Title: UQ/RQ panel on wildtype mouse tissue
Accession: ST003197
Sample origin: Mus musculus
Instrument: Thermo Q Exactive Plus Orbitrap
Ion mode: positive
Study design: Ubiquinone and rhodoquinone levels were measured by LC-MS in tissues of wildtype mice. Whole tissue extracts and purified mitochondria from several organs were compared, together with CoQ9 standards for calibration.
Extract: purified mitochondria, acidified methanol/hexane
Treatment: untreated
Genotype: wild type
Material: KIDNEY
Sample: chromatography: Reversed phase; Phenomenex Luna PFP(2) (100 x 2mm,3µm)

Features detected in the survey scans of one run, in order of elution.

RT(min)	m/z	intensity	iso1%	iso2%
10.93	857.506	5.1e4	-	-
10.93	842.463	6.4e4	-	-
10.93	722.506	6.2e4	-	-
10.94	797.595	5.6e4	-	-
10.94	792.195	5.0e4	-	-
10.94	913.571	3.5e4	-	-
10.94	830.556	1.2e5	-	-
10.94	870.445	5.9e4	-	-
10.94	869.468	5.5e4	-	-
10.94	891.474	4.4e4	-	-
10.94	831.463	4.0e4	-	-
10.94	937.459	3.8e4	-	-
10.94	868.453	1.1e5	-	-
10.94	915.445	4.5e4	-	-
10.94	939.463	5.5e4	-	-
10.95	780.445	1.0e5	61	-
10.95	944.489	8.3e4	84	-
10.95	830.450	4.7e4	-	-
10.95	844.479	3.7e4	-	-
10.95	747.570	9.3e4	-	-
10.95	800.446	3.9e4	-	-
10.95	798.457	8.4e4	-	-
10.95	879.584	7.6e4	-	-
10.95	834.492	7.1e4	-	-
10.95	939.444	5.2e4	-	-
10.95	927.536	3.9e4	-	-
10.95	839.558	5.1e4	-	-
10.95	797.574	5.0e4	-	-
10.96	897.502	6.8e4	-	-
10.96	826.464	6.0e4	57	-
10.96	918.492	3.5e4	87	-
10.96	799.460	5.2e4	-	-
10.96	946.493	3.9e4	-	-
10.96	870.442	5.3e4	-	-
10.96	881.572	3.6e4	-	-
10.97	896.510	1.3e5	-	-
10.97	801.553	4.5e4	-	-
10.97	915.464	3.7e4	-	-
10.97	834.505	8.1e4	-	-
10.97	849.476	5.8e4	-	-
10.97	967.477	4.0e4	-	-
10.97	863.584	5.0e4	-	-
10.97	842.476	4.6e4	-	-
10.97	908.494	5.9e4	-	-
10.97	899.490	3.9e4	-	-
10.97	886.532	7.2e4	-	-
10.98	890.590	4.4e4	-	-
10.98	804.465	5.5e4	-	-
10.98	870.463	4.4e4	-	-
10.98	863.571	4.1e4	-	-
10.98	891.460	4.5e4	-	-
10.98	846.561	3.6e4	-	-
10.98	860.529	1.0e5	-	-
10.98	852.556	5.6e4	56	106
10.98	614.521	4.3e4	-	-
10.99	805.586	5.2e4	-	-
10.99	822.444	1.6e5	-	-
10.99	895.514	1.5e5	-	-
10.99	885.537	1.3e5	-	-
10.99	800.574	9.3e4	-	-
10.99	853.558	3.6e4	-	-
10.99	884.498	1.1e5	-	-
10.99	927.747	7.4e4	-	-
10.99	940.459	5.0e4	-	-
10.99	918.486	3.5e4	-	-
10.99	869.466	4.8e4	-	-
10.99	967.480	4.2e4	-	-
10.99	898.515	5.7e4	-	-
11.00	910.534	8.5e4	-	-
11.00	839.562	4.4e4	-	-
11.00	913.560	3.7e4	-	-
11.00	843.509	3.7e4	-	-
11.01	874.473	5.8e4	-	-
11.01	870.451	4.4e4	-	-
11.01	858.490	1.0e5	-	-
11.01	706.525	6.4e4	-	-
11.01	855.557	3.6e4	-	-
11.01	860.539	1.1e5	-	-
11.01	926.549	4.7e4	-	-
11.02	856.492	7.1e4	-	-
11.02	874.497	4.7e4	-	-
11.02	871.562	4.1e4	-	-
11.02	826.494	3.8e4	-	-
11.02	852.575	7.2e4	-	-
11.02	881.504	4.2e4	-	-
11.02	832.253	5.1e4	-	-
11.02	884.512	1.1e5	-	-
11.02	899.490	3.7e4	-	-
11.02	874.723	8.1e4	-	-
11.02	857.510	4.8e4	-	-
11.03	846.557	4.0e4	-	-
11.03	826.470	4.9e4	-	-
11.03	927.522	3.7e4	-	-
11.03	913.567	3.9e4	-	-
11.03	862.574	5.0e4	-	-
11.04	830.551	1.4e5	-	-
11.04	891.483	3.6e4	-	-
11.04	853.559	3.6e4	-	-
11.04	884.519	9.8e4	-	-
11.04	729.564	3.6e4	-	-
